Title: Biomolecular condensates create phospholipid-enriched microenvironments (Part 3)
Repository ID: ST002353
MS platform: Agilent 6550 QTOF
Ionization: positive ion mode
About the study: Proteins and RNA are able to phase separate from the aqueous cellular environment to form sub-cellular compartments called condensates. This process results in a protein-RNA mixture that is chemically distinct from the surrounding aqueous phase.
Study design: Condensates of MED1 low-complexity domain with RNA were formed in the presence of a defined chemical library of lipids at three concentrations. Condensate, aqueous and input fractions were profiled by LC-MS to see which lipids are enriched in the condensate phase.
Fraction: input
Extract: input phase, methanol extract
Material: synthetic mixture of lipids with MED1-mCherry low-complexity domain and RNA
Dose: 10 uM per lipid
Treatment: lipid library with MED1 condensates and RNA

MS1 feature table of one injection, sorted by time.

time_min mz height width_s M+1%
22.99 317.941 1.2e4 60 -
22.99 249.221 1.2e4 270 -
23.01 399.248 2.2e4 420 -
23.02 381.238 1.3e4 286 -
23.04 461.358 1.1e4 7 -
23.04 215.128 1.1e4 8 -
23.06 312.986 2.1e4 166 -
23.06 332.953 1.4e4 75 -
23.11 327.998 2.5e4 155 -
23.14 327.203 1.2e4 5 -
23.19 240.960 1.4e4 38 -
23.24 267.157 1.4e4 33 -
23.26 255.122 1.8e4 299 -
23.32 236.005 1.4e4 81 -
23.54 306.129 2.4e4 286 -
23.62 323.134 3.1e4 327 -
23.79 163.037 1.4e4 19 -
23.80 265.251 1.3e4 10 -
23.85 310.121 2.5e4 283 -
23.85 357.989 1.5e4 189 -
24.05 177.086 2.1e4 131 -
24.12 141.089 1.2e4 24 -
24.23 279.192 2.1e4 189 -
24.28 236.094 1.4e4 106 -
24.28 327.204 1.3e4 14 -
24.33 461.357 1.2e4 9 -
24.35 427.279 1.1e4 9 -
24.56 295.101 2.8e4 74 -
24.58 265.178 2.8e4 145 -
24.61 220.139 1.1e4 37 -
24.65 219.171 1.0e4 22 -
24.65 285.168 1.0e4 7 -
24.66 239.157 2.0e4 9 -
24.75 239.162 2.3e4 172 -
24.76 115.037 2.0e4 137 -
24.80 209.116 3.9e4 381 -
24.81 165.053 2.4e4 175 -
24.81 181.047 9.9e3 23 -
24.86 239.157 2.1e4 12 -
24.91 155.068 1.6e4 148 -
24.91 227.198 1.0e4 30 -
24.94 174.075 3.8e4 31 -
24.96 175.110 8.0e3 5 -
24.98 239.162 2.2e4 9 -
24.98 342.224 1.2e4 26 -
24.98 367.171 1.0e4 66 -
24.99 259.200 1.0e4 8 -
25.01 239.126 9.7e3 9 -
25.01 240.960 8.8e3 33 -
25.03 163.038 1.3e4 11 -
25.04 352.154 1.2e4 56 -
25.04 181.049 1.1e4 11 -
25.08 127.072 7.8e3 6 -
25.11 253.142 3.4e4 191 -
25.11 224.207 2.8e4 270 -
25.11 209.152 1.9e4 377 -
25.11 137.057 1.3e4 43 -
25.16 193.120 7.0e3 50 -
25.21 239.162 2.4e4 8 -
25.21 275.163 6.1e3 29 -
25.27 287.231 7.9e3 12 -
25.29 340.212 7.7e3 35 -
25.31 223.123 8.5e3 41 -
25.32 313.194 1.2e4 72 -
25.32 219.101 6.4e3 12 -
25.36 327.208 1.7e4 80 -
25.36 135.045 6.0e3 19 -
25.36 344.216 4.9e3 5 -
25.37 313.144 7.1e3 37 -
25.37 345.114 6.5e3 27 -
25.39 291.227 7.2e3 10 -
25.39 328.110 7.1e3 29 -
25.39 143.106 4.1e3 11 -
25.41 301.140 9.2e3 35 -
25.41 253.174 5.9e3 9 -
25.41 177.126 4.8e3 23 -
25.41 295.260 4.1e3 6 -
25.42 264.241 5.5e3 22 -
25.44 179.105 6.2e3 36 -
25.44 309.280 5.7e3 25 -
25.44 105.031 4.6e3 14 -
25.44 250.223 4.5e3 26 -
25.46 209.078 1.7e4 56 -
25.46 261.219 8.3e3 27 -
25.46 249.145 7.2e3 32 -
25.46 109.064 5.8e3 39 -
25.46 191.141 4.6e3 16 -
25.46 263.123 4.5e3 18 -
25.47 239.160 2.7e4 37 -
25.47 211.167 7.1e3 43 -
25.47 241.177 5.6e3 35 -
25.47 239.231 5.3e3 22 -
25.47 354.242 5.2e3 39 -
25.47 299.228 4.3e3 6 -
25.47 297.277 4.1e3 35 -
25.49 227.158 1.3e4 78 -
25.49 334.169 9.3e3 36 -
25.49 265.212 7.9e3 34 -
25.49 64.014 7.1e3 40 -
25.49 327.077 5.0e3 25 -
25.49 274.200 4.7e3 16 -
25.51 331.186 1.6e4 45 20
25.51 267.193 9.5e3 63 -
25.51 316.161 7.3e3 27 -
25.51 181.157 5.2e3 24 -
25.51 185.116 4.1e3 31 -
25.51 298.201 3.6e3 11 -
25.51 270.248 2.8e3 25 -
25.52 300.164 1.4e4 43 -
25.52 281.208 5.4e3 40 -
25.52 301.173 5.1e3 31 -
25.52 381.165 4.2e3 16 -
25.52 243.193 3.8e3 22 -
25.52 256.159 3.2e3 23 -
25.54 243.170 4.9e3 20 -
25.54 244.188 3.8e3 26 -
25.56 247.225 8.8e3 44 -
25.56 297.224 6.0e3 21 -
25.56 255.192 5.7e3 19 -
25.56 199.094 5.6e3 22 -
25.56 81.029 5.2e3 25 -
25.56 367.990 4.3e3 26 -
25.56 199.130 3.9e3 16 -
25.56 271.222 3.2e3 11 -
25.56 231.132 3.0e3 7 -
25.56 107.068 2.9e3 20 -
25.57 273.218 1.6e4 68 -
25.57 261.240 9.7e3 61 -
25.57 155.031 8.9e3 36 -
25.57 213.110 7.4e3 28 -
25.57 241.144 4.9e3 21 -
25.57 268.160 3.7e3 16 -
25.57 256.127 3.4e3 8 -
25.57 246.168 3.3e3 16 -
25.57 173.116 3.0e3 5 -
25.57 258.242 3.0e3 21 -
25.57 301.248 2.9e3 5 -
25.57 359.222 2.9e3 21 -
25.59 351.076 1.8e4 35 -
25.59 337.060 1.8e4 30 -
25.59 239.126 1.1e4 14 -
25.59 317.171 6.6e3 33 -
25.59 322.293 4.8e3 32 -
25.59 270.142 4.3e3 21 -
25.59 415.244 4.3e3 29 -
25.59 115.075 3.5e3 15 -
25.59 187.130 3.3e3 6 -
25.59 285.134 3.2e3 19 -
25.59 421.334 3.1e3 27 -
25.59 245.150 3.1e3 5 -
25.59 153.126 2.9e3 11 -
25.59 284.262 2.5e3 17 -
25.59 155.141 2.5e3 8 -
25.59 254.174 2.3e3 15 -
25.61 287.234 9.9e3 55 -
25.61 104.990 9.5e3 30 -
25.61 257.074 5.6e3 30 -
25.61 400.252 5.1e3 39 -
25.61 373.059 4.1e3 16 -
25.61 215.161 3.6e3 12 -
25.61 246.191 3.4e3 6 -
25.61 215.093 3.0e3 14 -
25.62 427.279 1.3e4 95 -
25.62 359.043 6.7e3 21 -
25.62 218.139 3.4e3 7 -
25.62 149.095 3.1e3 26 -
25.62 231.135 2.9e3 13 -
25.62 324.191 2.9e3 10 -
25.62 183.173 2.6e3 14 -
25.62 323.257 2.1e3 6 -
25.62 183.064 2.1e3 8 -
25.64 629.152 7.8e3 22 -
25.64 643.167 6.7e3 21 -
25.64 339.222 6.2e3 36 -
25.64 651.134 4.6e3 17 -
25.64 342.196 4.4e3 9 -
25.64 299.229 4.3e3 6 -
25.64 387.249 3.1e3 11 -
25.64 716.492 2.9e3 24 -
25.64 168.138 2.6e3 5 -
25.64 338.063 2.4e3 11 -
25.66 205.157 7.9e3 59 -
25.66 368.226 6.6e3 41 -
25.66 295.260 3.9e3 14 -
25.66 356.240 3.5e3 6 -
25.66 352.079 2.1e3 8 -
25.67 665.149 3.7e3 12 -
25.69 264.243 4.5e3 12 -
25.70 354.309 2.7e3 12 -
25.70 133.098 2.5e3 19 -
25.70 317.282 2.4e3 15 -
25.70 127.110 2.2e3 9 -
25.72 256.233 3.5e3 13 -
25.72 630.155 2.4e3 13 -
25.72 191.177 2.0e3 12 -
25.74 375.017 3.5e3 15 -
25.74 355.292 3.3e3 13 -
25.75 271.226 3.6e3 10 -
25.75 292.270 3.2e3 14 -
25.77 380.185 6.3e3 26 -
25.77 332.137 3.7e3 8 -
25.77 373.233 2.0e3 7 -
25.79 117.112 1.1e4 19 -
25.79 681.124 4.6e3 13 -
25.79 42.032 3.1e3 21 -
25.79 102.054 2.0e3 12 -
25.80 367.051 1.1e4 18 -
25.80 667.108 4.6e3 16 -
25.80 400.255 4.4e3 10 -
25.80 111.043 3.0e3 8 -
25.80 389.034 2.5e3 13 -
25.82 327.204 1.1e4 8 -
25.82 327.223 8.4e3 12 -
25.82 715.488 5.7e3 35 -
25.82 343.294 2.6e3 15 -
25.82 317.248 2.0e3 6 -
25.84 139.118 5.9e3 13 -
25.84 299.231 4.7e3 10 -
25.84 385.131 4.2e3 29 -
25.84 357.238 3.0e3 21 -
25.84 231.098 3.0e3 10 -
25.84 218.139 2.5e3 6 -
25.84 646.130 2.3e3 7 -
25.85 353.035 1.6e4 20 -
25.85 349.305 6.6e3 25 -
25.85 401.210 5.3e3 28 -
25.85 747.478 4.1e3 27 -
25.85 357.126 2.9e3 22 -
25.85 705.064 2.3e3 8 -
25.87 223.125 5.3e3 6 -
25.87 363.321 5.2e3 24 -
25.87 169.120 3.6e3 22 -
25.89 379.182 3.1e4 23 -
25.89 381.238 2.0e4 32 -
25.89 187.072 1.7e4 32 -
25.89 195.173 5.8e3 38 -
25.89 219.102 5.7e3 13 -
25.89 324.133 2.4e3 5 -
25.90 149.128 1.0e4 14 -
25.90 697.098 4.9e3 12 -
25.90 313.246 4.8e3 24 -
25.90 347.296 4.6e3 18 -
25.90 683.083 4.5e3 11 -
25.90 425.299 4.4e3 31 -
25.90 226.186 4.3e3 8 -
25.90 462.115 4.1e3 11 -
25.90 143.080 3.7e3 16 -
25.90 153.128 3.3e3 15 -
25.90 228.203 3.3e3 8 -
25.90 324.272 2.6e3 15 -
25.90 356.322 2.4e3 12 -
25.92 461.357 1.9e4 41 30
25.92 337.212 1.4e4 34 -
25.92 129.101 9.3e3 21 -
25.92 360.087 8.8e3 10 -
25.92 411.285 7.2e3 38 -
25.92 361.084 5.4e3 8 -
25.92 390.991 5.3e3 10 -
25.92 177.131 4.7e3 15 -
25.92 357.202 4.2e3 28 -
25.92 451.315 3.1e3 25 -
25.94 184.144 3.8e4 7 -
25.94 198.159 3.0e4 12 -
25.94 206.140 2.1e4 5 -
25.94 136.939 1.7e4 4 -
25.94 143.115 1.1e4 17 -
25.94 212.174 5.2e3 17 -
25.94 382.242 4.8e3 24 -
25.94 405.006 4.2e3 8 -
25.94 88.075 3.9e3 19 -
25.95 369.009 3.3e4 5 -
25.95 116.142 3.3e4 4 -
25.95 178.122 3.1e4 5 -
25.95 192.137 3.1e4 5 -
25.95 130.158 2.6e4 5 -
25.95 124.111 2.6e4 4 -
25.95 176.139 2.6e4 17 -
25.95 134.116 2.2e4 4 -
25.95 383.025 2.2e4 5 -
25.95 38.961 2.2e4 6 -
25.95 263.104 2.2e4 17 18
25.95 139.122 1.5e4 6 -
25.95 125.106 1.4e4 5 -
25.95 367.256 1.4e4 65 36
25.95 122.096 1.4e4 22 -
25.95 142.132 1.2e4 4 -
25.95 97.074 1.1e4 4 -
25.95 406.965 1.0e4 4 -
25.95 225.052 1.0e4 11 -
25.95 109.073 1.0e4 5 -
25.95 136.111 9.9e3 4 -
25.95 242.283 7.9e3 6 -
25.95 289.191 7.5e3 16 -
25.95 119.117 6.5e3 8 -
25.95 699.057 6.5e3 5 -
25.95 383.964 6.1e3 8 -
25.95 261.160 5.9e3 6 -
25.95 130.097 5.9e3 9 -
25.95 713.072 5.3e3 5 -
25.95 273.048 5.2e3 11 -
25.95 196.143 5.1e3 12 -
25.95 128.081 5.0e3 6 -
25.95 129.063 4.9e3 17 -
25.95 371.009 4.8e3 4 -
25.97 74.095 4.1e4 5 -
25.97 88.111 3.8e4 4 -
25.97 330.227 3.7e4 6 -
25.97 324.217 2.6e4 9 -
25.97 350.268 2.0e4 4 -
25.97 128.117 1.9e4 5 -
25.97 366.263 1.8e4 3 -
25.97 110.095 1.7e4 4 -
25.97 138.127 1.7e4 4 -
25.97 368.244 1.4e4 5 -
25.97 298.237 1.2e4 5 -
25.97 113.105 1.2e4 4 -
25.97 661.100 1.1e4 10 -
25.97 317.114 9.0e3 10 -
25.97 60.078 8.9e3 9 -
25.97 675.116 8.0e3 10 -
25.97 147.115 7.7e3 5 -
25.97 314.229 6.5e3 5 -
25.97 268.263 5.5e3 4 -
25.97 397.268 4.2e3 29 -
25.97 214.151 3.6e3 19 -
25.99 100.085 2.2e4 6 -
25.99 386.256 1.4e4 17 -
25.99 121.050 1.0e4 65 -
25.99 274.201 8.6e3 7 -
25.99 260.186 7.7e3 5 -
25.99 355.223 6.9e3 43 -
26.00 273.213 1.7e4 10 -
26.00 645.126 1.5e4 28 -
26.00 659.141 9.9e3 12 -
26.02 298.203 8.5e3 18 -
26.02 57.069 8.0e3 6 -
26.02 297.280 7.4e3 10 -
26.02 187.132 6.4e3 11 -
26.02 103.038 5.4e3 12 -
26.02 258.204 5.1e3 10 -
26.04 137.060 2.9e4 17 -
26.04 193.123 1.6e4 16 -
26.05 163.033 3.0e4 8 -
26.05 227.195 2.7e4 8 -
26.05 303.194 1.8e4 8 -
26.05 259.193 1.8e4 11 -
26.05 155.101 1.4e4 8 -
26.05 233.185 1.3e4 8 -
26.05 121.045 1.0e4 8 -
26.05 119.082 8.8e3 8 -
26.05 215.157 8.6e3 8 -
26.05 177.050 8.3e3 8 -
26.05 190.102 8.1e3 8 -
26.05 298.197 7.6e3 8 -
26.05 305.266 7.6e3 14 -
26.05 335.142 6.7e3 8 -
26.07 265.247 3.3e4 8 22
26.07 299.157 3.3e4 8 -
26.07 177.082 3.2e4 8 -
26.07 155.065 3.1e4 8 -
26.07 219.167 2.9e4 8 -
26.07 323.127 2.7e4 12 -
26.07 137.054 2.4e4 8 -
26.07 210.187 2.2e4 8 -
26.07 420.331 2.1e4 17 -
26.07 205.153 2.1e4 8 -
26.07 269.241 1.7e4 8 -
26.07 179.065 1.6e4 8 -
26.07 261.236 1.5e4 8 -
26.07 175.106 1.4e4 8 -
26.07 256.185 1.3e4 10 -
26.07 292.193 1.3e4 8 -
26.07 229.082 1.2e4 8 -
26.07 240.161 1.1e4 8 -
26.07 254.141 1.1e4 8 -
26.07 275.159 1.1e4 8 -
26.07 123.075 1.0e4 8 -
26.07 232.149 1.0e4 8 -
26.07 211.199 1.0e4 8 -
26.07 247.163 9.8e3 11 -
26.07 109.060 9.5e3 9 -
26.07 217.116 9.5e3 8 -
26.07 143.101 9.5e3 8 -
26.07 207.132 8.7e3 10 -
26.07 199.090 8.6e3 8 -
26.07 268.157 7.8e3 12 -
26.07 99.075 7.6e3 8 -
26.07 102.086 7.6e3 8 -
26.07 207.096 7.5e3 8 -
26.07 241.173 7.3e3 11 -
26.07 256.258 6.0e3 8 -
26.09 249.222 3.6e4 18 -
26.09 323.135 2.8e4 14 -
26.09 223.126 1.6e4 14 -
26.09 291.230 1.5e4 13 -
26.09 245.189 1.3e4 18 -
26.09 211.170 1.1e4 14 -
26.09 261.185 1.0e4 18 -
26.09 270.144 9.6e3 14 -
26.09 177.057 9.0e3 13 -
